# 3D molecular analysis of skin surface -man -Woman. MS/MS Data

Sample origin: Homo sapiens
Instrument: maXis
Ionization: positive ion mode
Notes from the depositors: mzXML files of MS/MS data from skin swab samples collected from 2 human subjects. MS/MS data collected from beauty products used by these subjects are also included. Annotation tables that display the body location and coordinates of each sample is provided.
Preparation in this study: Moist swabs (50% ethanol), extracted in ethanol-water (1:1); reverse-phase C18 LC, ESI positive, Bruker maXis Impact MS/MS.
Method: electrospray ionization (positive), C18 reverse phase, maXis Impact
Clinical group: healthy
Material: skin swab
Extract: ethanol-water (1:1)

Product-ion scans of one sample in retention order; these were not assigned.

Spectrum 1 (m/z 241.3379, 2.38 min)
101.939 / 24%, 121.032 / 70%, 128.060 / 43%, 132.099 / 63%, 170.982 / 74%, 207.059 / 47%, 210.052 / 75%, 239.093 / 100%, 239.117 / 51%, 239.137 / 54%

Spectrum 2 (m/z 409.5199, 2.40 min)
133.960 / 100%, 179.075 / 82%, 181.090 / 80%, 181.109 / 88%, 200.871 / 71%, 232.067 / 90%, 326.866 / 92%, 331.099 / 100%, 337.921 / 73%, 393.195 / 71%

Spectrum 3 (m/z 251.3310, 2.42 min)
123.120 / 85%, 139.015 / 74%, 158.962 / 59%, 190.848 / 56%, 191.018 / 64%, 192.010 / 59%, 195.060 / 82%, 204.075 / 54%, 208.096 / 62%, 235.248 / 100%

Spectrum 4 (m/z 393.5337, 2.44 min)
167.041 / 47%, 197.994 / 53%, 221.075 / 51%, 265.123 / 100%, 291.059 / 55%, 341.724 / 57%, 345.131 / 59%, 347.215 / 55%, 370.204 / 49%, 375.177 / 50%

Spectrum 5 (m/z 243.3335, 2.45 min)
135.042 / 88%, 165.054 / 98%, 171.128 / 92%, 188.001 / 96%, 197.127 / 90%, 197.155 / 94%, 198.137 / 94%, 199.129 / 100%, 225.077 / 84%, 241.134 / 92%

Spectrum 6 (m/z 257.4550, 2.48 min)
118.936 / 57%, 159.110 / 72%, 165.095 / 100%, 169.000 / 100%, 169.979 / 69%, 183.101 / 57%, 197.197 / 74%, 222.061 / 59%, 223.201 / 53%, 239.130 / 100%

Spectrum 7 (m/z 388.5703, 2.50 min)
91.050 / 36%, 149.096 / 32%, 161.136 / 31%, 177.115 / 41%, 207.136 / 55%, 279.108 / 35%, 339.100 / 32%, 371.228 / 100%, 372.232 / 57%, 386.975 / 33%

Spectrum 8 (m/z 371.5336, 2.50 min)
98.988 / 45%, 133.084 / 69%, 144.082 / 60%, 177.117 / 100%, 190.066 / 74%, 209.079 / 48%, 227.123 / 47%, 266.998 / 40%, 328.202 / 45%, 366.839 / 53%

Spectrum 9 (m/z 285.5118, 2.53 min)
107.049 / 66%, 156.033 / 76%, 209.116 / 69%, 213.105 / 64%, 243.223 / 66%, 265.145 / 64%, 265.254 / 81%, 266.257 / 96%, 283.117 / 84%, 283.157 / 100%

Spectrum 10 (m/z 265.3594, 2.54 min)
107.012 / 69%, 111.043 / 88%, 115.052 / 67%, 117.075 / 96%, 119.055 / 69%, 209.077 / 76%, 244.081 / 100%, 247.058 / 98%, 247.142 / 94%, 263.127 / 86%

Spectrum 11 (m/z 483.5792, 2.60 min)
173.054 / 72%, 228.141 / 71%, 230.056 / 79%, 242.077 / 69%, 252.128 / 68%, 263.157 / 68%, 281.129 / 100%, 308.983 / 68%, 387.026 / 75%, 481.206 / 75%

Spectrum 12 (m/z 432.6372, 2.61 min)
177.108 / 60%, 189.055 / 60%, 214.135 / 74%, 215.254 / 77%, 340.057 / 89%, 341.261 / 63%, 415.253 / 100%, 416.181 / 66%, 416.257 / 85%, 417.253 / 86%
